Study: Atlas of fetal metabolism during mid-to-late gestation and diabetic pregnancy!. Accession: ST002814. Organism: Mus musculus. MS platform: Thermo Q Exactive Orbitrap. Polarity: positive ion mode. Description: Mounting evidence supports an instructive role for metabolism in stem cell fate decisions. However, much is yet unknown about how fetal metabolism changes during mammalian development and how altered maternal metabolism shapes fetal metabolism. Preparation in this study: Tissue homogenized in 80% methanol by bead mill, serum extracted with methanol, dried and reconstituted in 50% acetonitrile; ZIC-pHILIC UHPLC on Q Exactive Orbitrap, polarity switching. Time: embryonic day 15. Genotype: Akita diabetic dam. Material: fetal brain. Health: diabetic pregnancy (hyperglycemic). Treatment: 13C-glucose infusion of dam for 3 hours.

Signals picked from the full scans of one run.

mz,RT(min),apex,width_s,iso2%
375.9021,21.92,4.5e3,139,-
197.0166,21.97,8.7e4,184,-
212.1746,21.97,4.8e4,41,-
233.9672,21.97,2.0e4,160,-
140.0210,21.97,6.5e3,181,-
143.0483,21.97,5.4e3,156,-
232.1176,21.97,3.9e3,31,-
275.9561,22.03,5.1e3,146,-
112.0507,22.03,3.8e3,24,-
143.0701,22.09,5.1e3,184,-
341.9369,22.09,4.5e3,28,-
140.9588,22.09,4.1e3,17,-
199.9797,22.15,1.1e4,163,-
217.9494,22.15,6.4e3,142,-
116.0020,22.15,6.1e3,167,-
101.0712,22.15,4.7e3,59,-
271.0896,22.15,4.6e3,55,-
250.9936,22.20,4.3e4,167,-
346.9811,22.20,4.2e4,173,-
102.0553,22.20,2.3e4,658,-
139.0292,22.20,1.5e4,204,-
198.0968,22.20,1.4e4,214,-
247.9823,22.20,8.2e3,156,-
198.0164,22.20,5.9e3,153,-
334.9601,22.20,4.3e3,38,-
212.0125,22.26,6.2e4,52,-
135.0665,22.26,3.4e4,238,-
156.0025,22.26,1.1e4,164,-
118.0057,22.26,5.5e3,149,-
118.0516,22.26,5.1e3,58,-
199.0141,22.26,4.9e3,160,-
286.2006,22.26,4.0e3,28,-
173.0167,22.32,3.3e4,170,-
174.0007,22.32,3.2e4,167,-
121.0189,22.32,3.1e4,215,-
95.0399,22.32,1.4e4,184,-
212.1237,22.32,1.2e4,14,-
219.9709,22.32,5.7e3,142,-
88.0582,22.32,4.7e3,174,-
216.1227,22.32,4.1e3,41,-
100.0246,22.32,3.9e3,24,-
76.0399,22.32,3.9e3,24,-
200.9505,22.32,3.8e3,38,-
215.1572,22.32,3.7e3,24,-
195.9769,22.37,1.8e4,142,-
396.9102,22.37,1.0e4,149,-
450.0095,22.37,6.2e3,149,-
375.9244,22.37,5.9e3,142,-
188.0916,22.37,4.5e3,107,-
182.0234,22.43,6.2e4,218,-
166.0459,22.43,5.5e4,225,16
141.0507,22.43,3.3e4,197,-
282.9724,22.43,9.4e3,146,-
125.0379,22.43,8.0e3,204,-
164.0244,22.43,6.4e3,156,-
180.0863,22.43,6.0e3,157,-
335.9061,22.43,5.5e3,121,-
218.9839,22.43,5.4e3,139,-
134.0809,22.43,4.8e3,181,-
300.2011,22.43,4.5e3,38,-
174.0759,22.43,4.2e3,28,-
263.9601,22.43,3.9e3,24,-
200.9318,22.49,8.2e3,121,-
159.0074,22.49,7.5e3,180,-
223.0501,22.49,5.7e3,198,-
143.0301,22.49,5.6e3,180,-
176.1278,22.49,3.6e3,41,-
139.0177,22.60,1.3e5,208,-
136.9497,22.60,1.8e4,160,-
140.9969,22.60,1.7e4,218,-
197.0084,22.60,8.6e3,139,-
239.9636,22.60,8.0e3,149,-
304.9361,22.60,7.2e3,157,-
202.9214,22.66,4.7e4,159,-
137.9837,22.66,4.4e4,163,-
162.9288,22.66,3.9e4,163,-
186.9438,22.66,3.4e4,163,17
122.0063,22.66,3.0e4,167,-
120.9723,22.66,3.0e4,163,-
203.9555,22.66,2.9e4,163,-
291.0679,22.66,1.9e4,149,-
290.0339,22.66,1.9e4,138,-
96.9576,22.66,1.7e4,156,-
274.0563,22.66,1.6e4,142,-
268.8927,22.66,1.5e4,156,-
275.0903,22.66,1.3e4,142,-
226.9360,22.66,1.3e4,160,-
163.0326,22.66,1.0e4,160,-
356.0050,22.66,8.5e3,156,-
261.9454,22.66,6.4e3,121,-
201.1233,22.66,5.2e3,198,-
220.9190,22.66,5.2e3,27,-
128.9535,22.72,1.1e5,173,-
257.1529,22.72,5.9e4,190,-
256.0584,22.72,4.2e4,176,-
212.0544,22.72,1.9e4,58,-
212.0331,22.72,1.6e4,176,-
126.0526,22.72,1.6e4,156,-
166.9747,22.72,1.5e4,163,-
234.9174,22.72,1.2e4,167,-
296.0508,22.72,1.1e4,48,-
202.0683,22.72,1.1e4,163,-
106.9718,22.72,8.0e3,163,-
190.1437,22.72,7.1e3,221,-
212.0810,22.77,2.3e4,204,-
394.3518,22.77,1.8e4,23,-
173.1283,22.77,1.6e4,234,-
212.1151,22.77,1.4e4,51,-
428.2746,22.77,1.4e4,13,-
482.4037,22.77,1.3e4,20,-
267.1712,22.77,9.1e3,13,-
212.0622,22.83,7.1e4,78,-
212.1050,22.83,4.1e4,224,-
304.2475,22.83,3.9e4,27,-
215.0937,22.83,3.5e4,217,-
284.1961,22.83,3.3e4,197,-
375.9365,22.83,2.4e4,176,-
318.9380,22.83,2.0e4,27,-
438.3778,22.83,1.8e4,23,-
350.3255,22.83,1.7e4,23,-
316.2837,22.83,1.5e4,23,-
217.1792,22.83,1.4e4,33,-
273.2530,22.83,1.3e4,20,-
212.0750,22.83,1.2e4,78,-
293.2215,22.83,1.2e4,20,-
339.2635,22.83,1.1e4,16,-
408.3674,22.83,1.1e4,16,-
452.3936,22.83,1.0e4,16,-
388.2108,22.83,1.0e4,20,-
224.1279,22.83,8.5e3,44,-
336.3098,22.83,7.6e3,16,-
256.1744,22.83,7.0e3,232,-
307.2007,22.83,6.3e3,20,-
279.1584,22.89,2.5e5,23,-
290.2682,22.89,1.7e5,23,-
149.0231,22.89,1.7e5,23,-
447.9135,22.89,1.2e5,17,-
432.2370,22.89,1.0e5,23,-
449.9106,22.89,9.4e4,20,-
430.8870,22.89,8.7e4,20,-
214.0986,22.89,6.6e4,238,-
445.9166,22.89,6.3e4,17,-
415.2104,22.89,6.2e4,23,-
205.0857,22.89,5.2e4,26,-
428.8900,22.89,4.2e4,20,-
332.2786,22.89,3.9e4,23,-
451.9076,22.89,3.5e4,20,-
295.2372,22.89,3.5e4,23,-
318.2994,22.89,3.4e4,23,-
223.0960,22.89,3.2e4,27,-
315.2523,22.89,3.1e4,23,-
258.2057,22.89,3.0e4,26,-
288.2525,22.89,2.8e4,27,-
434.8808,22.89,2.6e4,20,-
353.2654,22.89,2.2e4,17,-
381.2964,22.89,2.2e4,20,-
370.2326,22.89,2.1e4,30,-
452.8800,22.89,2.0e4,162,-
212.0653,22.89,1.9e4,40,-
212.1083,22.89,1.9e4,207,-
370.9811,22.89,1.9e4,30,-
373.9442,22.89,1.9e4,173,-
212.1366,22.89,1.7e4,54,-
249.1847,22.89,1.6e4,20,-
545.9975,22.89,1.5e4,27,-
376.3412,22.89,1.5e4,27,-
227.1999,22.89,1.4e4,30,-
348.3099,22.89,1.4e4,17,-
286.2735,22.89,1.4e4,17,-
240.1956,22.89,1.4e4,17,-
91.0546,22.89,1.4e4,23,-
230.2106,22.89,1.3e4,17,-
161.0958,22.89,1.3e4,23,-
299.2575,22.89,1.3e4,27,-
212.1112,22.89,1.2e4,37,-
292.2838,22.89,1.2e4,13,-
274.9306,22.89,1.2e4,20,-
364.3410,22.89,1.2e4,16,-
246.1957,22.89,1.1e4,17,-
251.1271,22.89,1.1e4,13,-
212.0728,22.89,1.1e4,103,-
380.3361,22.89,1.1e4,16,-
122.0812,22.89,1.1e4,252,-
270.2786,22.89,1.0e4,17,-
241.2157,22.89,1.0e4,13,-
399.2496,22.89,9.8e3,16,-
287.2210,22.89,9.7e3,30,-
274.1752,22.89,9.5e3,34,-
221.0167,22.89,9.4e3,37,-
541.0422,22.89,9.0e3,23,-
275.2573,22.89,8.2e3,13,-
344.0336,22.89,8.0e3,16,-
145.0969,22.89,7.5e3,37,-
238.1546,22.89,7.0e3,40,-
185.1281,22.89,6.5e3,48,-
400.2432,22.94,1.9e5,30,-
314.1459,22.94,1.2e5,23,-
238.1796,22.94,1.1e5,20,-
250.1796,22.94,9.0e4,23,-
383.2166,22.94,8.7e4,30,-
158.1537,22.94,7.5e4,23,-
212.0134,22.94,7.5e4,27,-
278.2108,22.94,7.3e4,23,-
212.1288,22.94,7.1e4,30,-
432.8842,22.94,6.4e4,20,-
330.1690,22.94,5.7e4,26,-
212.1052,22.94,5.5e4,26,-
212.0864,22.94,5.2e4,245,-
212.0590,22.94,4.8e4,47,-
272.2578,22.94,4.8e4,20,-
329.0042,22.94,4.7e4,23,-
214.1797,22.94,4.4e4,23,-
224.2005,22.94,4.3e4,20,-
405.1985,22.94,4.1e4,27,-
258.2421,22.94,3.7e4,23,-
212.1739,22.94,3.7e4,23,-
315.1575,22.94,3.4e4,30,-
406.2214,22.94,3.4e4,23,-
186.1850,22.94,3.2e4,20,-
300.2888,22.94,3.1e4,20,-
231.1159,22.94,3.0e4,27,-
244.2265,22.94,2.9e4,23,-
330.2166,22.94,2.7e4,23,-
267.2059,22.94,2.6e4,17,-
211.1691,22.94,2.6e4,26,-
423.2480,22.94,2.4e4,23,-
222.1486,22.94,2.1e4,20,-
297.1590,22.94,2.1e4,23,-
680.4785,22.94,2.1e4,20,-
196.0802,22.94,2.0e4,228,-
216.1955,22.94,1.9e4,23,-
226.1795,22.94,1.8e4,26,-
262.2372,22.94,1.7e4,20,-
313.1893,22.94,1.7e4,23,-
162.1122,22.94,1.6e4,26,-
306.2993,22.94,1.6e4,17,-
336.3251,22.94,1.6e4,17,-
166.0860,22.94,1.6e4,34,-
194.1538,22.94,1.6e4,23,-
144.1381,22.94,1.5e4,27,-
327.0770,22.94,1.5e4,20,-
255.2314,22.94,1.4e4,23,-
193.1584,22.94,1.4e4,20,-
242.2108,22.94,1.3e4,20,-
335.1568,22.94,1.3e4,30,-
257.2215,22.94,1.3e4,20,-
328.2010,22.94,1.3e4,20,-
91.0540,22.94,1.3e4,26,-
223.1688,22.94,1.2e4,17,-
201.1848,22.94,1.2e4,17,-
213.1843,22.94,1.2e4,23,-
232.1903,22.94,1.1e4,30,-
253.1903,22.94,1.1e4,17,-
311.9441,22.94,1.1e4,166,-
294.2057,22.94,1.0e4,13,-
146.1173,22.94,1.0e4,34,-
346.3306,22.94,9.8e3,13,-
204.1594,22.94,9.7e3,34,-
147.1126,22.94,9.4e3,54,-
331.2008,22.94,9.3e3,20,-
264.1952,22.94,8.7e3,17,-
179.1064,22.94,8.1e3,44,-
526.4301,22.94,7.6e3,20,-
283.1644,22.94,7.0e3,20,-
237.1956,23.00,2.3e5,23,-
249.1955,23.00,1.4e5,20,-
338.3407,23.00,1.3e5,20,-
256.2628,23.00,1.0e5,20,-
117.0700,23.00,9.8e4,23,-
236.0731,23.00,6.0e4,26,-
210.1850,23.00,5.8e4,20,-
172.1693,23.00,4.5e4,20,-
200.1642,23.00,4.4e4,30,-
200.2006,23.00,4.3e4,17,-
220.1691,23.00,3.6e4,20,-
225.1956,23.00,2.6e4,23,-
256.2264,23.00,2.5e4,23,-
227.2114,23.00,2.4e4,30,-
400.8865,23.00,2.4e4,34,-
181.1331,23.00,2.3e4,20,-
223.1799,23.00,2.3e4,20,-
214.2162,23.00,2.3e4,17,-
242.2471,23.00,2.1e4,13,-
222.1846,23.00,2.1e4,17,-
241.0852,23.00,2.0e4,20,-
177.1271,23.00,2.0e4,20,-
186.1486,23.00,2.0e4,34,-
198.1851,23.00,2.0e4,23,-
396.9151,23.00,2.0e4,63,-
353.2060,23.00,1.9e4,30,-
219.0985,23.00,1.8e4,23,-
313.9824,23.00,1.7e4,51,-
261.1589,23.00,1.7e4,26,-
156.1381,23.00,1.6e4,27,-
174.1486,23.00,1.6e4,26,-
284.2941,23.00,1.6e4,23,-
269.1850,23.00,1.6e4,17,-
165.1020,23.00,1.5e4,23,-
310.2003,23.00,1.5e4,23,-
355.3670,23.00,1.5e4,20,-
251.1751,23.00,1.3e4,13,-
268.1900,23.00,1.3e4,26,-
182.1172,23.00,1.2e4,30,-
208.1692,23.00,1.1e4,13,-
147.0801,23.00,1.1e4,23,-
163.0750,23.00,1.1e4,26,-
243.1371,23.00,1.1e4,30,-
178.1223,23.00,1.1e4,16,-
166.1224,23.00,1.1e4,24,-
170.1537,23.00,9.9e3,27,-
234.1849,23.00,9.5e3,23,-
119.0856,23.00,9.1e3,27,-
171.0879,23.00,8.8e3,47,-
164.1067,23.00,7.9e3,17,-
462.1450,23.00,7.4e3,622,-
171.1201,23.00,6.7e3,183,-
208.9342,23.00,6.6e3,106,-
169.1333,23.05,5.9e4,27,-
212.1263,23.05,5.5e4,30,-
188.9574,23.05,5.3e4,23,-
190.9570,23.05,5.2e4,23,-
112.0871,23.05,4.9e4,62,-
180.1016,23.05,2.8e4,23,-
151.0864,23.05,2.8e4,27,-
236.2004,23.05,2.4e4,17,-
391.9593,23.05,2.2e4,171,-
226.1219,23.05,1.8e4,13,-
250.9873,23.05,1.8e4,13,-
230.1171,23.05,1.7e4,20,-
219.0468,23.05,1.4e4,13,-
162.0911,23.05,1.3e4,27,-
154.1224,23.05,1.2e4,27,-
95.0607,23.05,1.2e4,73,-
168.1380,23.05,1.1e4,167,-
150.0911,23.05,1.1e4,14,-
176.1067,23.05,9.4e3,16,-
220.1326,23.11,1.1e5,17,-
202.1223,23.11,8.9e4,20,-
132.0766,23.11,2.1e4,103,-
181.1695,23.11,1.6e4,14,-
195.1853,23.11,1.6e4,14,-
195.1127,23.11,1.1e4,24,-
186.9521,23.11,9.0e3,129,-
179.1175,23.11,8.3e3,31,-
313.3202,23.11,8.1e3,21,-
204.1380,23.11,6.4e3,17,-
246.2421,23.16,2.0e5,17,-
158.0962,23.16,3.5e4,24,-
147.0761,23.16,1.8e4,113,-
308.0901,23.16,1.6e4,70,-
226.1587,23.16,1.5e4,17,-
198.0909,23.16,1.0e4,14,-
139.1227,23.16,9.5e3,17,-
218.2109,23.22,6.4e4,24,-
122.0600,23.22,5.7e4,24,-
212.1782,23.22,3.3e4,45,-
144.0805,23.22,2.2e4,17,-
234.0900,23.22,7.9e3,21,-
285.2892,23.22,5.2e3,14,-
120.0236,23.22,5.2e3,18,-
184.1692,23.28,1.9e4,38,-
138.0660,23.28,1.7e4,49,-
212.0101,23.28,1.6e4,28,-
198.0548,23.28,1.0e4,18,-
198.1273,23.28,6.6e3,17,-
614.5699,23.28,6.6e3,39,-
642.6014,23.34,4.3e3,32,-
134.0446,23.34,3.7e3,57,-
147.0550,23.40,5.9e3,21,-
136.1119,23.46,8.4e3,32,-
178.9858,23.57,3.6e4,139,-
181.9967,23.57,9.1e3,114,-
164.9703,23.57,7.9e3,136,-
298.3459,23.57,6.1e3,43,-
151.0321,23.57,5.6e3,25,-
500.8882,23.57,3.9e3,54,-
295.9718,23.63,7.6e3,201,-
270.3144,23.63,7.3e3,46,-
196.0125,23.70,1.4e4,129,-
217.0815,23.70,4.5e3,173,-
183.9922,23.70,4.4e3,72,-
214.2523,23.76,1.8e4,65,-
180.9813,23.76,1.5e4,136,-
200.9677,23.76,1.4e4,158,-
300.9272,23.76,5.3e3,265,-
170.9970,23.76,3.8e3,65,-
371.0282,23.76,3.8e3,40,-
193.0016,23.82,7.4e4,140,39
242.2834,23.82,2.3e4,54,-
207.0172,23.82,9.5e3,140,-
169.0016,23.82,9.2e3,144,-
219.1487,23.82,8.1e3,61,-
495.9330,23.88,4.7e3,105,-
212.0240,23.88,4.6e3,104,-
188.9478,23.88,3.7e3,47,-
181.0141,23.94,4.2e3,65,-
209.0124,23.94,3.8e3,65,-
196.9946,24.00,4.2e3,61,-
171.0887,24.12,5.7e3,68,-
212.0620,24.24,1.5e4,54,-
